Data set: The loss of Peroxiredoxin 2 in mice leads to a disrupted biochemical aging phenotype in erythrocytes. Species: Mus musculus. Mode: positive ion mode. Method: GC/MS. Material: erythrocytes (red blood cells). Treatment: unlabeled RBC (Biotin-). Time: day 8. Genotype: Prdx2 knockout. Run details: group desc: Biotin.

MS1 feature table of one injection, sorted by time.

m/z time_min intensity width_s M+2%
120.1 6.51 7.5e4 2 -
191.2 6.52 1.2e5 2 -
206.0 6.54 7.1e4 2 -
208.9 6.54 8.0e4 1 -
267.1 6.54 7.4e4 1 -
55.1 6.55 6.9e4 2 -
188.0 6.56 8.0e4 4 -
188.3 6.56 6.5e4 4 -
205.1 6.58 7.0e4 2 -
410.1 6.58 7.8e4 2 -
96.0 6.58 6.9e4 3 -
206.4 6.59 1.3e5 4 -
120.2 6.59 7.3e4 2 -
146.3 6.60 8.4e4 3 -
72.1 6.62 1.4e5 1 -
282.2 6.64 6.9e4 2 -
72.5 6.64 2.3e5 2 -
281.2 6.64 1.5e5 2 -
170.1 6.64 6.2e4 1 -
267.2 6.65 6.9e4 1 -
205.4 6.67 6.1e4 2 -
75.8 6.68 6.9e4 2 -
133.0 6.69 1.1e5 2 -
77.3 6.69 1.1e5 1 -
192.1 6.72 7.1e4 2 -
133.2 6.72 7.1e4 3 -
96.2 6.73 8.6e4 1 -
151.2 6.74 8.9e4 2 -
295.2 6.74 2.6e5 1 -
209.1 6.74 2.5e5 2 -
410.2 6.74 1.7e5 1 -
225.2 6.74 1.3e5 1 25
283.1 6.74 8.8e4 1 -
229.4 6.74 7.8e4 1 -
204.4 6.74 6.3e4 1 -
281.2 6.75 1.5e5 3 -
186.2 6.75 1.5e5 1 -
296.1 6.75 1.2e5 1 -
221.1 6.75 1.0e5 1 -
76.1 6.75 9.9e4 7 -
146.3 6.75 9.9e4 3 -
411.2 6.75 9.6e4 2 -
205.2 6.75 9.4e4 3 -
160.2 6.75 8.5e4 1 -
145.1 6.75 7.6e4 2 -
322.2 6.75 7.3e4 1 -
228.9 6.75 6.8e4 1 -
282.1 6.75 6.2e4 3 -
206.3 6.75 3.2e5 2 -
144.1 6.75 2.1e5 1 -
69.1 6.76 9.8e4 5 -
59.1 6.76 7.7e4 3 -
298.1 6.76 8.5e4 1 -
190.3 6.76 6.7e4 2 -
191.1 6.77 1.6e5 3 -
168.0 6.77 1.4e5 1 -
193.0 6.77 7.7e4 3 -
210.0 6.77 7.1e4 2 -
297.2 6.77 7.1e4 1 -
298.3 6.77 6.8e4 3 -
187.7 6.77 6.4e4 3 -
299.2 6.77 2.3e5 1 13
279.1 6.77 1.3e5 2 -
148.1 6.77 1.2e5 3 -
100.1 6.77 9.0e4 1 -
211.1 6.77 8.7e4 2 -
145.4 6.77 6.8e4 2 -
117.0 6.77 6.5e4 3 -
72.0 6.77 1.9e5 1 -
70.1 6.77 1.8e5 1 -
205.9 6.77 1.5e5 2 -
204.8 6.77 7.5e4 2 -
144.1 6.78 2.6e5 1 -
116.1 6.78 9.9e4 2 -
160.2 6.78 9.1e4 1 -
159.3 6.78 8.1e4 1 -
71.1 6.78 7.4e4 1 -
56.1 6.78 7.2e4 2 -
98.2 6.78 6.8e4 1 -
149.1 6.79 6.9e4 3 -
86.1 6.82 9.5e4 2 -
244.9 6.84 1.8e5 2 -
149.1 6.84 6.1e4 3 -
245.3 6.84 1.4e5 1 -
221.2 6.86 1.1e5 1 -
144.2 6.87 1.0e5 1 -
192.1 6.89 9.5e4 2 -
77.9 6.89 6.1e4 3 -
68.9 6.90 1.2e5 2 -
209.3 6.90 1.1e5 2 -
202.4 6.90 2.6e5 2 -
131.0 6.90 2.6e5 2 -
306.2 6.90 2.6e5 1 -
117.2 6.90 2.5e5 1 -
146.1 6.90 2.5e5 2 -
189.2 6.90 2.4e5 1 -
132.1 6.90 2.0e5 2 -
114.2 6.90 1.8e5 2 -
99.2 6.90 1.6e5 2 -
101.2 6.90 1.5e5 1 -
71.4 6.90 1.1e5 2 -
221.2 6.90 9.4e4 1 -
214.5 6.90 7.1e4 1 -
59.1 6.91 3.2e5 2 24
216.1 6.91 3.1e5 2 -
77.0 6.91 3.1e5 3 -
116.0 6.91 2.7e5 1 -
115.0 6.91 1.3e5 1 -
102.4 6.91 1.3e5 1 -
103.0 6.91 1.3e5 2 -
191.2 6.91 1.2e5 2 -
190.1 6.91 1.2e5 1 -
213.0 6.91 1.1e5 1 -
57.1 6.91 9.8e4 1 -
55.0 6.91 9.2e4 1 -
187.2 6.91 8.5e4 1 -
144.2 6.91 8.2e4 1 -
158.1 6.91 7.5e4 2 -
119.1 6.91 7.5e4 1 -
222.1 6.91 7.4e4 1 -
89.1 6.91 6.6e4 1 -
118.1 6.91 6.5e4 1 -
113.6 6.91 6.2e4 2 -
192.2 6.91 6.2e4 5 -
239.7 6.91 3.1e5 2 -
99.6 6.91 2.2e5 2 -
115.8 6.91 1.5e5 2 -
172.1 6.91 1.4e5 1 -
84.1 6.91 1.3e5 1 -
113.9 6.91 1.3e5 2 -
58.1 6.91 1.2e5 2 -
86.1 6.91 1.2e5 1 -
128.1 6.91 1.1e5 1 -
213.4 6.91 9.5e4 2 -
244.1 6.91 8.8e4 2 -
85.1 6.91 8.4e4 1 -
70.1 6.91 7.4e4 2 -
66.0 6.91 6.3e4 2 -
182.2 6.91 1.9e5 1 -
299.2 6.91 9.6e4 1 -
112.3 6.91 7.8e4 1 -
98.1 6.91 7.5e4 1 -
167.3 6.91 6.9e4 1 -
96.2 6.92 8.4e4 4 -
66.2 6.92 7.7e4 2 -
120.0 6.92 6.4e4 3 -
68.9 6.93 1.0e5 2 -
146.7 6.94 1.9e5 2 -
215.3 6.94 1.5e5 1 -
117.0 6.94 1.4e5 1 -
209.1 6.94 1.0e5 3 -
221.5 6.95 6.1e4 2 -
221.1 6.95 1.5e5 1 -
198.1 6.95 8.8e4 1 -
255.2 6.96 6.5e4 1 -
156.2 6.97 7.7e4 1 -
191.2 6.99 7.7e4 4 -
193.2 6.99 7.5e4 1 -
280.7 7.01 8.1e4 2 -
59.1 7.01 8.7e4 2 -
125.9 7.03 8.5e4 2 -
209.0 7.03 8.0e4 2 -
75.1 7.03 3.0e5 2 -
172.2 7.04 2.3e5 1 -
117.1 7.04 1.7e5 1 -
126.2 7.04 1.5e5 1 -
58.1 7.04 1.4e5 1 -
217.2 7.04 1.3e5 1 -
130.0 7.04 1.1e5 1 -
100.2 7.04 1.1e5 1 -
281.1 7.04 1.0e5 3 -
69.0 7.04 1.0e5 2 -
115.1 7.04 1.0e5 1 -
86.2 7.04 6.1e4 1 -
299.2 7.04 8.3e4 2 -
146.3 7.05 6.5e4 3 -
192.9 7.06 6.7e4 2 -
205.7 7.08 6.3e4 2 -
209.2 7.08 1.1e5 10 -
96.1 7.09 1.3e5 2 -
112.2 7.09 2.4e5 1 -
56.2 7.09 9.4e4 3 -
76.0 7.09 7.2e4 4 -
96.3 7.10 1.4e5 1 -
99.2 7.10 7.9e4 3 -
68.4 7.10 7.1e4 2 -
71.5 7.10 6.9e4 2 -
146.3 7.10 6.8e4 2 -
72.3 7.10 2.8e5 2 -
74.1 7.10 2.5e5 1 -
292.2 7.10 1.8e5 1 -
57.1 7.10 1.5e5 1 -
133.0 7.10 1.2e5 2 -
148.2 7.10 1.1e5 2 -
202.2 7.10 9.5e4 1 -
293.0 7.10 8.5e4 1 -
203.1 7.10 8.3e4 1 -
114.1 7.10 6.8e4 1 -
129.2 7.10 6.7e4 1 -
220.2 7.11 1.8e5 1 -
100.0 7.11 1.4e5 1 -
281.2 7.11 1.1e5 3 -
149.1 7.11 1.1e5 2 -
146.0 7.11 9.6e4 2 -
131.0 7.11 9.3e4 1 -
217.4 7.11 9.2e4 1 -
191.0 7.11 9.0e4 3 -
132.1 7.11 6.1e4 1 -
101.1 7.11 1.4e5 1 -
221.2 7.11 1.2e5 1 -
59.1 7.11 9.2e4 1 -
206.3 7.15 1.0e5 3 -
191.1 7.18 9.9e4 2 -
132.9 7.20 8.2e4 1 -
59.1 7.20 7.6e4 1 -
299.2 7.21 6.6e4 2 23
146.3 7.21 9.5e4 3 -
72.6 7.22 2.7e5 1 -
209.2 7.23 1.1e5 2 -
133.1 7.23 6.4e4 4 -
191.1 7.24 6.7e4 2 -
59.1 7.25 6.2e4 1 -
280.9 7.26 7.2e4 4 -
76.1 7.26 9.3e4 2 -
71.6 7.28 7.0e4 1 -
206.1 7.31 8.2e4 6 -
113.9 7.31 9.0e4 2 -
149.1 7.31 6.2e4 4 -
58.1 7.32 6.9e4 2 -
270.3 7.32 1.1e5 1 -
72.2 7.33 1.5e5 2 -
269.2 7.33 1.2e5 1 -
96.1 7.33 7.5e4 1 -
69.1 7.33 7.1e4 2 -
188.1 7.33 6.7e4 2 -
146.4 7.33 8.6e4 2 -
148.1 7.35 8.9e4 4 -
244.2 7.38 2.7e5 1 9
243.2 7.38 1.4e5 2 -
318.2 7.38 7.9e4 1 -
133.0 7.39 7.2e4 2 -
72.4 7.41 1.6e5 1 -
124.0 7.41 1.6e5 1 -
70.1 7.41 1.4e5 1 -
96.2 7.41 1.3e5 1 -
82.1 7.41 1.2e5 1 -
110.2 7.41 1.1e5 1 -
98.1 7.41 9.3e4 1 -
95.3 7.41 7.7e4 2 -
111.1 7.41 6.1e4 2 -
68.1 7.41 1.5e5 1 -
55.2 7.41 1.2e5 1 -
96.9 7.41 1.1e5 1 -
69.1 7.41 1.0e5 2 -
76.1 7.41 8.1e4 3 -
74.1 7.41 1.3e5 3 -
96.0 7.42 1.1e5 2 -
299.3 7.42 7.5e4 1 -
145.7 7.43 6.6e4 3 -
149.0 7.43 8.2e4 1 -
133.1 7.45 7.4e4 2 -
248.3 7.45 6.8e4 1 -
146.1 7.47 7.5e4 4 -
192.5 7.47 6.1e4 1 -
149.0 7.48 6.3e4 1 -
208.1 7.48 1.4e5 6 -
146.6 7.50 1.3e5 2 -
206.5 7.52 1.1e5 2 -
149.1 7.52 7.0e4 4 -
74.1 7.53 7.7e4 3 -
76.5 7.53 7.6e4 1 -
96.2 7.54 9.1e4 4 -
133.0 7.55 6.3e4 4 -
281.1 7.56 1.3e5 3 -
66.1 7.57 6.7e4 2 -
74.9 7.58 1.2e5 3 -
191.6 7.59 6.3e4 2 -
206.5 7.60 6.5e4 3 -
74.2 7.61 1.0e5 3 -
191.1 7.61 8.3e4 3 -
149.1 7.63 8.0e4 1 -
146.5 7.64 1.3e5 3 -
252.1 7.64 1.8e5 1 -
72.1 7.65 9.6e4 6 -
74.0 7.66 1.1e5 2 -
145.8 7.66 8.7e4 2 -
229.3 7.66 1.5e5 1 -
59.1 7.66 6.3e4 5 -
243.2 7.66 6.2e4 1 -
115.1 7.67 7.8e4 1 -
188.1 7.67 6.1e4 3 -
191.1 7.68 6.7e4 3 -
206.7 7.68 2.6e5 1 -
192.3 7.68 6.1e4 3 -
76.0 7.69 7.1e4 2 -
283.2 7.69 6.4e4 1 -
96.1 7.69 6.3e4 3 -
163.0 7.69 1.5e5 1 -
221.2 7.70 7.0e4 1 -
95.5 7.70 6.4e4 1 -
148.1 7.71 8.4e4 4 -
71.1 7.74 2.0e5 1 -
72.1 7.75 2.1e5 3 -
58.3 7.75 8.1e4 1 -
503.2 7.75 7.4e4 1 -
70.4 7.75 7.1e4 2 -
415.0 7.75 1.9e5 1 -
148.1 7.75 1.5e5 2 -
341.1 7.75 1.1e5 1 16
399.0 7.75 9.4e4 1 25
267.0 7.75 6.9e4 1 -
146.2 7.75 1.2e5 2 -
221.1 7.75 1.1e5 1 -
96.1 7.75 9.2e4 2 -
324.8 7.75 7.7e4 1 -
280.3 7.75 6.9e4 2 -
116.9 7.75 6.4e4 1 -
193.0 7.78 6.9e4 2 -
281.3 7.80 9.5e4 3 -
206.4 7.80 8.4e4 1 -
265.2 7.80 2.4e5 1 -
150.0 7.80 1.6e5 2 -
131.1 7.80 1.5e5 2 -
146.0 7.80 1.3e5 2 -
145.1 7.80 1.0e5 3 -
177.0 7.80 7.5e4 2 -
58.1 7.80 6.3e4 3 -
136.2 7.80 6.1e4 1 -
251.2 7.81 1.0e5 1 -
59.1 7.81 8.8e4 2 -
266.0 7.81 6.6e4 2 -
193.1 7.81 6.4e4 1 -
177.5 7.81 6.2e4 1 -
66.2 7.81 7.2e4 3 -
205.9 7.81 6.4e4 2 -
69.0 7.82 9.2e4 5 -
84.3 7.82 6.9e4 1 -
78.1 7.83 2.4e5 2 -
89.5 7.83 2.3e5 1 -
189.3 7.83 2.0e5 1 -
79.0 7.83 1.6e5 1 -
51.2 7.83 1.0e5 1 -
209.1 7.83 9.7e4 4 -
71.2 7.83 9.2e4 2 -
284.2 7.83 9.0e4 1 -
120.0 7.83 8.8e4 1 -
103.1 7.83 8.5e4 2 -
116.2 7.83 8.2e4 2 -
168.2 7.83 7.7e4 1 -
76.2 7.83 7.4e4 2 -
132.2 7.83 7.2e4 2 -
188.2 7.83 7.2e4 1 -
134.0 7.83 6.7e4 1 -
63.0 7.83 6.3e4 1 -
70.1 7.83 6.1e4 2 -
78.0 7.83 2.8e5 2 -
133.2 7.83 2.7e5 1 -
282.1 7.83 2.4e5 2 -
104.0 7.83 2.1e5 1 -
285.1 7.83 2.1e5 1 9
55.1 7.83 1.6e5 1 -
283.2 7.83 1.6e5 2 -
119.1 7.83 1.4e5 1 -
369.2 7.83 1.4e5 1 -
117.1 7.83 1.2e5 1 -
56.1 7.83 1.1e5 1 -
115.0 7.83 8.1e4 2 -
76.0 7.83 7.5e4 6 -
106.1 7.83 7.5e4 1 -
90.2 7.83 2.5e5 1 -
89.0 7.83 1.4e5 1 -
167.9 7.83 9.2e4 2 -
221.1 7.83 8.1e4 2 -
267.1 7.83 6.5e4 2 -
208.0 7.87 1.4e5 2 -
100.9 7.88 1.2e5 1 -
245.2 7.88 3.1e5 1 14
146.5 7.88 2.9e5 2 -
133.2 7.88 2.5e5 2 -
55.1 7.88 2.5e5 1 -
191.1 7.88 2.2e5 1 -
190.2 7.88 2.1e5 1 -
117.1 7.88 1.6e5 1 -
59.1 7.88 1.4e5 2 -
101.2 7.88 1.3e5 1 -
265.2 7.88 1.2e5 1 -
143.2 7.88 1.1e5 1 -
131.2 7.88 1.0e5 1 -
171.0 7.88 9.5e4 3 -
263.3 7.88 8.7e4 1 -
231.7 7.88 8.2e4 2 -
306.2 7.88 6.3e4 1 -
119.1 7.88 6.2e4 1 -
58.1 7.88 6.1e4 2 -
132.9 7.88 2.9e5 2 -
175.2 7.88 1.4e5 2 -
145.3 7.88 1.1e5 2 -
71.2 7.88 9.1e4 2 -
192.2 7.88 8.3e4 1 -
299.2 7.89 6.3e4 3 -
